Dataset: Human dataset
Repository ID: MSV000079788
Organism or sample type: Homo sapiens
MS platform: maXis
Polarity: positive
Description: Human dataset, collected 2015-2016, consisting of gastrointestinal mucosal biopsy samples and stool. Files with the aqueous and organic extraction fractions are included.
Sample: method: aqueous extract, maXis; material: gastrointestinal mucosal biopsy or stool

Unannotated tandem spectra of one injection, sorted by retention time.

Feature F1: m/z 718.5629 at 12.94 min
    184.0678: 95
    252.2610: 43
    264.2611: 100
    266.2806: 20
    272.2556: 26
    282.2686: 18
    284.2879: 29
    518.4829: 25
    519.4749: 18
    520.4985: 18
    538.5093: 73
    539.5172: 43
    556.5184: 24
    699.5444: 16

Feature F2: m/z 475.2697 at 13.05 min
    134.9780: 37
    169.0206: 9
    209.0129: 25
    251.0376: 27
    307.1013: 8
    309.1105: 9
    341.2968: 57
    342.2983: 15
    363.1650: 18
    364.1645: 8
    367.3122: 8
    381.2889: 15
    419.2241: 7
    475.2671: 100

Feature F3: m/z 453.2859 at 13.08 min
    107.0834: 6
    112.9967: 51
    151.0178: 3
    169.0216: 100
    170.0241: 7
    187.0342: 5
    285.2689: 3
    315.1544: 3
    338.0747: 3
    339.2826: 11
    340.2778: 5
    341.2968: 84
    342.2985: 25
    421.2046: 3

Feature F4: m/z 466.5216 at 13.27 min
    112.9976: 42
    149.0205: 12
    151.0131: 12
    155.1003: 12
    169.0213: 33
    184.8815: 14
    214.2524: 12
    268.2816: 13
    339.2812: 20
    341.2960: 23
    356.9198: 12
    397.2553: 12
    441.0928: 12
    466.5216: 100

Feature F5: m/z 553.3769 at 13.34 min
    112.9968: 7
    158.9615: 7
    252.2637: 8
    263.1903: 8
    264.2621: 15
    265.2675: 10
    282.2754: 15
    313.1732: 100
    314.1761: 35
    496.2526: 8
    497.2483: 13
    550.6322: 8
    551.2956: 11
    553.3792: 67

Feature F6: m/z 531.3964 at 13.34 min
    67.9748: 13
    104.9983: 72
    106.9979: 12
    129.0864: 14
    134.0339: 11
    146.9083: 11
    158.9722: 100
    160.9684: 38
    169.0231: 14
    169.1963: 13
    275.0280: 24
    277.0294: 18
    371.2266: 12
    529.3140: 22

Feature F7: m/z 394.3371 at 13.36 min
    133.8912: 1
    134.0924: 21
    135.0977: 2
    152.0435: 1
    155.0361: 1
    157.9830: 1
    170.0905: 1
    171.0189: 1
    202.0651: 1
    322.2460: 3
    323.2511: 5
    323.3280: 1
    324.2556: 1
    394.3382: 100

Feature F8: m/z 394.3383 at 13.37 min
    134.0933: 13
    135.0964: 2
    173.0030: 1
    210.1229: 1
    211.1276: 1
    237.1848: 1
    282.2114: 1
    322.2474: 4
    323.2530: 3
    323.2976: 1
    324.2541: 1
    330.8774: 1
    336.2671: 1
    394.3391: 100

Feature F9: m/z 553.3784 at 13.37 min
    184.0777: 6
    238.2820: 7
    263.1970: 6
    264.2580: 18
    282.2740: 21
    313.1735: 100
    314.1785: 18
    315.1671: 6
    330.9859: 6
    465.2274: 7
    497.2622: 7
    538.5389: 6
    551.2809: 9
    553.3763: 68

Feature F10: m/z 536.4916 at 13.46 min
    93.0703: 4
    99.9113: 5
    198.9767: 5
    236.2313: 6
    250.2453: 21
    250.2741: 5
    252.2664: 5
    262.2456: 100
    263.2499: 34
    264.2647: 14
    265.2630: 9
    280.2561: 18
    282.2691: 11
    497.2637: 9

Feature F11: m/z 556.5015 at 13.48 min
    160.9615: 14
    252.2556: 26
    253.2632: 11
    256.2542: 13
    264.2534: 100
    265.2575: 23
    282.2618: 34
    283.2661: 15
    300.2732: 18
    313.1607: 11
    318.2780: 11
    497.2345: 14
    538.4896: 16
    539.4885: 13

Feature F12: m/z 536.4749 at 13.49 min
    236.2208: 7
    250.2401: 20
    251.2446: 6
    252.2570: 7
    256.2477: 11
    262.2383: 100
    263.2421: 34
    264.2523: 35
    265.2605: 12
    280.2493: 19
    282.2631: 6
    283.2608: 10
    500.4635: 6
    518.4593: 8
